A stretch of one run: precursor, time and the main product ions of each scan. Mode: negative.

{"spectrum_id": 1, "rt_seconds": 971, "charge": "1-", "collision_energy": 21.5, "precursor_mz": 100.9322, "mz_array": [99.9243, 100.9246, 100.9322, 100.9615, 101.0234], "intensity_array": [336, 324, 1000, 10, 8]}

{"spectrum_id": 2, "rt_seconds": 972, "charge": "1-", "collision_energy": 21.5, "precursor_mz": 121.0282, "mz_array": [59.9745, 70.8784, 70.8828, 94.0283, 121.0282], "intensity_array": [20, 65, 89, 66, 1000]}

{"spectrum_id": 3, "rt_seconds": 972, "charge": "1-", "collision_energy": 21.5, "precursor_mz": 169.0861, "mz_array": [52.9770, 52.9889, 71.0486, 97.0644, 125.0595, 125.0958, 140.0169, 169.0860], "intensity_array": [31, 38, 85, 58, 119, 1000, 39, 449]}

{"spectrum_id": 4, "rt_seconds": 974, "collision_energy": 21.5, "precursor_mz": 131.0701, "mz_array": [85.0643, 87.0437, 99.9243, 113.0231, 113.9248, 131.0700], "intensity_array": [235, 1000, 288, 152, 841, 647]}

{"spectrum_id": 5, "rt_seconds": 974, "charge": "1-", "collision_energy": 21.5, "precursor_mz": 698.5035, "mz_array": [60.0139, 98.9087, 100.9321, 115.9194, 151.9729, 158.9744, 434.7698, 696.0935], "intensity_array": [37, 42, 137, 409, 37, 1000, 48, 41]}

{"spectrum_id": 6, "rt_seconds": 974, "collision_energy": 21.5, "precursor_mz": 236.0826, "mz_array": [52.9724, 52.9806, 54.9516, 61.0278, 91.9297, 103.9185, 124.9092, 145.9294, 153.8286, 174.0086, 176.0246, 178.0399, 234.0995, 236.0843], "intensity_array": [104, 117, 115, 111, 357, 219, 128, 178, 127, 228, 968, 1000, 129, 223]}

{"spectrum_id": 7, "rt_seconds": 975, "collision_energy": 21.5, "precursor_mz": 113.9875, "mz_array": [59.0486, 68.9942, 69.9976, 71.0771, 71.0812, 90.8882, 97.9296, 113.9876], "intensity_array": [24, 1000, 947, 38, 67, 20, 67, 182]}

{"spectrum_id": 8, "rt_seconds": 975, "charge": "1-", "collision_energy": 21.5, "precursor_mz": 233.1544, "mz_array": [63.0133, 83.0485, 159.0647, 188.9418, 203.7985, 211.9637, 233.1540], "intensity_array": [7, 16, 14, 13, 7, 7, 1000]}

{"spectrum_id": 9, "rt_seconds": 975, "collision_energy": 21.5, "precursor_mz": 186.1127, "mz_array": [125.0959, 142.0945, 142.8970, 146.1138, 158.8920, 186.1127], "intensity_array": [566, 44, 31, 23, 81, 1000]}

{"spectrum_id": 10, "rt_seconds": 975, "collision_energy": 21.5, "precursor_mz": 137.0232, "mz_array": [78.0530, 93.0331, 102.1162, 137.0233], "intensity_array": [98, 869, 94, 1000]}

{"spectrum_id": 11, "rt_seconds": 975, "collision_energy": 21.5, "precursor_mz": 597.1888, "mz_array": [52.9592, 100.9322, 112.9842, 115.9192, 158.9743, 222.7457, 297.1372, 550.5208, 551.5298], "intensity_array": [42, 198, 122, 424, 1000, 42, 54, 134, 61]}

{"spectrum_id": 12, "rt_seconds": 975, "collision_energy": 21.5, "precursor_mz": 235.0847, "mz_array": [81.9340, 90.9322, 102.9322, 106.9268, 128.9845, 145.0157, 146.9588], "intensity_array": [229, 453, 547, 311, 270, 1000, 708]}

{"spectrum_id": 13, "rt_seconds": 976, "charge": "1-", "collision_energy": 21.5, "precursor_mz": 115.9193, "mz_array": [69.5868, 99.9242, 115.9193], "intensity_array": [54, 120, 1000]}

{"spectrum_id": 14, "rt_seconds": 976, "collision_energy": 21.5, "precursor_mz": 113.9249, "mz_array": [52.9953, 59.0487, 68.9942, 69.9976, 70.0282, 97.9299, 113.9249], "intensity_array": [21, 47, 1000, 864, 26, 34, 599]}

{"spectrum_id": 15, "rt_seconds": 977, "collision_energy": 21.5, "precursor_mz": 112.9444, "mz_array": [68.9942], "intensity_array": [1000]}

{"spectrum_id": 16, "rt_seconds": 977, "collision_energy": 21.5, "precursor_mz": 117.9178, "mz_array": [64.9821, 72.0101, 97.8652, 99.9243, 100.9244, 101.9225, 103.9533, 117.9178], "intensity_array": [26, 35, 26, 1000, 194, 56, 29, 421]}

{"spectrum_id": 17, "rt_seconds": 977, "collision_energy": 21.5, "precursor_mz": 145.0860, "mz_array": [83.0487, 99.0801, 99.9243, 100.9322, 101.0593, 101.9323, 115.9193, 116.9194, 116.9270, 145.0856], "intensity_array": [90, 53, 49, 352, 111, 45, 1000, 79, 26, 78]}

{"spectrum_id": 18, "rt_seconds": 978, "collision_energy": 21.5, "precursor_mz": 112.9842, "mz_array": [68.9942, 112.9842], "intensity_array": [1000, 100]}

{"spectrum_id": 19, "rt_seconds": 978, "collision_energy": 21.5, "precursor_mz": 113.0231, "mz_array": [68.9942], "intensity_array": [1000]}

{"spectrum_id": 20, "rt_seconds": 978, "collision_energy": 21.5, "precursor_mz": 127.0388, "mz_array": [56.2206, 56.5642, 57.3051, 69.2672, 69.2940, 83.0485, 97.2657, 127.0383], "intensity_array": [50, 50, 49, 1000, 50, 134, 54, 106]}

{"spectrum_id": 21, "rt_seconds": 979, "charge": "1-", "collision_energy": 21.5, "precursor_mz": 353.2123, "mz_array": [231.9109, 324.8644, 353.2121], "intensity_array": [39, 36, 1000]}

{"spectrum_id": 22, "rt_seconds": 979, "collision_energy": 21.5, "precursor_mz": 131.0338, "mz_array": [59.9354, 85.0643, 87.0439, 99.9244, 113.9246, 126.0397, 131.0338], "intensity_array": [131, 502, 1000, 255, 843, 138, 504]}

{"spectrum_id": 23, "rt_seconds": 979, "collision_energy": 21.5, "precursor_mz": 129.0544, "mz_array": [51.0191, 69.0452, 69.0494, 84.9834, 85.0280, 99.9242, 101.0228, 129.0537], "intensity_array": [41, 1000, 199, 58, 225, 109, 124, 74]}

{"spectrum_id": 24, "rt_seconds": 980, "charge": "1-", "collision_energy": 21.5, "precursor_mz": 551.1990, "mz_array": [68.9941, 112.9842, 154.0405, 327.8245, 508.3480, 534.4479], "intensity_array": [68, 1000, 21, 22, 24, 21]}

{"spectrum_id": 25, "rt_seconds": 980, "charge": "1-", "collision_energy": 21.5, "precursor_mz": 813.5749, "mz_array": [79.0334, 144.9723, 192.0695, 235.0823, 253.0915, 269.2487, 279.2330, 279.7604, 505.3366, 543.4020, 726.5158, 778.1811, 800.4270], "intensity_array": [32, 35, 46, 66, 81, 1000, 711, 45, 47, 42, 84, 44, 42]}

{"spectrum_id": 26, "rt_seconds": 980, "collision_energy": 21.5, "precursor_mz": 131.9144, "mz_array": [99.9242, 100.9319, 115.9193, 115.9611], "intensity_array": [64, 51, 1000, 23]}

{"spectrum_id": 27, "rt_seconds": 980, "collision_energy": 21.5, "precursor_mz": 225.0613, "mz_array": [59.0125, 68.9454, 68.9497, 89.0229, 112.9844, 119.0330, 148.8995, 163.8865, 164.8945, 179.0565, 181.1222, 192.8895, 207.1011], "intensity_array": [53, 1000, 239, 58, 75, 48, 117, 155, 166, 50, 61, 184, 50]}

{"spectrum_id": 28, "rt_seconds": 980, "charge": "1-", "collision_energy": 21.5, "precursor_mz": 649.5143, "mz_array": [68.9942, 83.0361, 112.9842, 303.1953, 400.4076, 403.1789, 434.0456, 449.4785], "intensity_array": [123, 35, 1000, 38, 39, 41, 38, 43]}

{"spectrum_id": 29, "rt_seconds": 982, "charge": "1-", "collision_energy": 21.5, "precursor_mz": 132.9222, "mz_array": [100.9321, 115.9193, 116.9194, 132.9221], "intensity_array": [58, 1000, 46, 175]}

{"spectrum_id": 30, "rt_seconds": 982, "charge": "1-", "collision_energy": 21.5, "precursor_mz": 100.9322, "mz_array": [99.9243, 100.9246, 100.9321, 101.0231], "intensity_array": [371, 404, 1000, 10]}

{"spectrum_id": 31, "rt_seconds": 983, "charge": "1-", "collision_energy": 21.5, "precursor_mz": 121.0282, "mz_array": [63.8930, 94.0285, 102.0221, 121.0281], "intensity_array": [22, 49, 24, 1000]}

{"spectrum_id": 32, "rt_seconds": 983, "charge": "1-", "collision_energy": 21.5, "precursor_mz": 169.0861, "mz_array": [57.0331, 71.0487, 97.0644, 98.0504, 125.0593, 125.0959, 126.0986, 169.0860], "intensity_array": [44, 124, 98, 37, 68, 1000, 51, 408]}

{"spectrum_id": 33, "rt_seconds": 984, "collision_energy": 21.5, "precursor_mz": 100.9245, "mz_array": [55.8994, 69.9241, 89.9459, 100.9246], "intensity_array": [18, 208, 25, 1000]}

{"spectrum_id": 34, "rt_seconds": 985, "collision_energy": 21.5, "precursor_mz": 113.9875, "mz_array": [59.0487, 68.9942, 69.9976, 71.0793, 97.9299, 113.9876], "intensity_array": [38, 1000, 826, 92, 92, 164]}

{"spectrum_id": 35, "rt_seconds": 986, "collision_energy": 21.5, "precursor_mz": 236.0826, "mz_array": [91.9296, 103.9186, 135.9927, 151.1607, 174.0084, 176.0237, 178.0400, 236.0829], "intensity_array": [249, 142, 141, 115, 296, 813, 1000, 254]}

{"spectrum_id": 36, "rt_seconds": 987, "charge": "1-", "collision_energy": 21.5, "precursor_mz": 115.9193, "mz_array": [99.9243, 115.9193], "intensity_array": [111, 1000]}

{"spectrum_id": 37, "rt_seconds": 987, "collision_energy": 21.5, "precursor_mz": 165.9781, "mz_array": [84.9029, 165.9781], "intensity_array": [7, 1000]}

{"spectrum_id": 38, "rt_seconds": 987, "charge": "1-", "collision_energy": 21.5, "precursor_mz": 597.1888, "mz_array": [68.9940, 84.9566, 100.9322, 112.9844, 115.9194, 158.9744, 270.9897], "intensity_array": [29, 30, 168, 124, 494, 1000, 32]}

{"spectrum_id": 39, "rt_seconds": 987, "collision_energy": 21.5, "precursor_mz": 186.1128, "mz_array": [59.0485, 79.9334, 110.9323, 125.0959, 127.8879, 139.8879, 142.8969, 158.8923, 169.0868, 186.1127], "intensity_array": [19, 28, 24, 668, 25, 38, 59, 163, 30, 1000]}

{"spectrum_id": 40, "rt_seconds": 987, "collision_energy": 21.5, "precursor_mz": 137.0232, "mz_array": [93.0331, 93.0440, 108.0203, 137.0234], "intensity_array": [1000, 157, 269, 919]}

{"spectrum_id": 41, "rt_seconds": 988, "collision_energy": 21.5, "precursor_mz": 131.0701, "mz_array": [69.9998, 70.0042, 85.0646, 87.0437, 87.0692, 99.9244, 113.0229, 113.9248, 131.0703], "intensity_array": [525, 376, 258, 695, 84, 343, 85, 1000, 359]}

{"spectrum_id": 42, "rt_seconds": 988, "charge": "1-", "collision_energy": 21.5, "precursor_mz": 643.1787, "mz_array": [85.9996, 94.8901, 100.9320, 115.9193, 158.9744, 274.2363, 332.1083, 403.4408], "intensity_array": [29, 35, 188, 422, 1000, 33, 31, 35]}

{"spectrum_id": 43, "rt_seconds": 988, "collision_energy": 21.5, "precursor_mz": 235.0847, "mz_array": [90.9321, 94.9239, 106.9274, 145.0154, 146.9587, 171.0078, 179.1904, 202.9391], "intensity_array": [628, 250, 396, 1000, 586, 228, 245, 360]}

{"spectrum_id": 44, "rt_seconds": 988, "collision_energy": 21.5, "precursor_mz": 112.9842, "mz_array": [68.9942, 112.9842], "intensity_array": [1000, 86]}

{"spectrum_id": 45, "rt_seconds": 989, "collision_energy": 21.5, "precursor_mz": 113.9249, "mz_array": [57.0331, 59.0487, 68.9942, 69.9976, 97.9297, 113.9249], "intensity_array": [27, 21, 918, 784, 124, 1000]}

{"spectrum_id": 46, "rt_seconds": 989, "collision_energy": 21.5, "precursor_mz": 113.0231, "mz_array": [68.9942], "intensity_array": [1000]}

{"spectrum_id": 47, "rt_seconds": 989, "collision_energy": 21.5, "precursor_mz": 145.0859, "mz_array": [83.0487, 99.0798, 99.9239, 100.9322, 101.0592, 101.9324, 115.9193, 116.9193, 116.9272, 145.0860], "intensity_array": [74, 27, 52, 454, 67, 48, 1000, 135, 46, 44]}

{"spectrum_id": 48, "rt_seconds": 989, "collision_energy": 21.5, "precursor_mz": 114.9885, "mz_array": [68.9943, 71.0489, 97.9300, 99.9243], "intensity_array": [300, 26, 136, 1000]}

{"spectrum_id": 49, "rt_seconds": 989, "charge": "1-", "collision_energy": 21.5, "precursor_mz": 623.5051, "mz_array": [61.9484, 244.1878, 417.3633, 623.5044], "intensity_array": [16, 19, 18, 1000]}

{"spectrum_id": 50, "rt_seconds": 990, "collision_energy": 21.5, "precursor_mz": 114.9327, "mz_array": [68.9943, 97.9299, 99.9243, 114.9327], "intensity_array": [252, 109, 704, 1000]}

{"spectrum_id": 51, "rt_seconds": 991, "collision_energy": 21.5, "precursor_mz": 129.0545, "mz_array": [84.9836, 85.0281, 99.9242, 129.0548], "intensity_array": [399, 1000, 352, 213]}

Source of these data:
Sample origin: Solanum lycopersicum
Acquired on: Thermo Q Exactive Plus Orbitrap
Treatment: hypoxia (48 h waterlogging)
Material: roots
Strain: Moneymaker
Method: C30 reversed phase, negative mode
Extract: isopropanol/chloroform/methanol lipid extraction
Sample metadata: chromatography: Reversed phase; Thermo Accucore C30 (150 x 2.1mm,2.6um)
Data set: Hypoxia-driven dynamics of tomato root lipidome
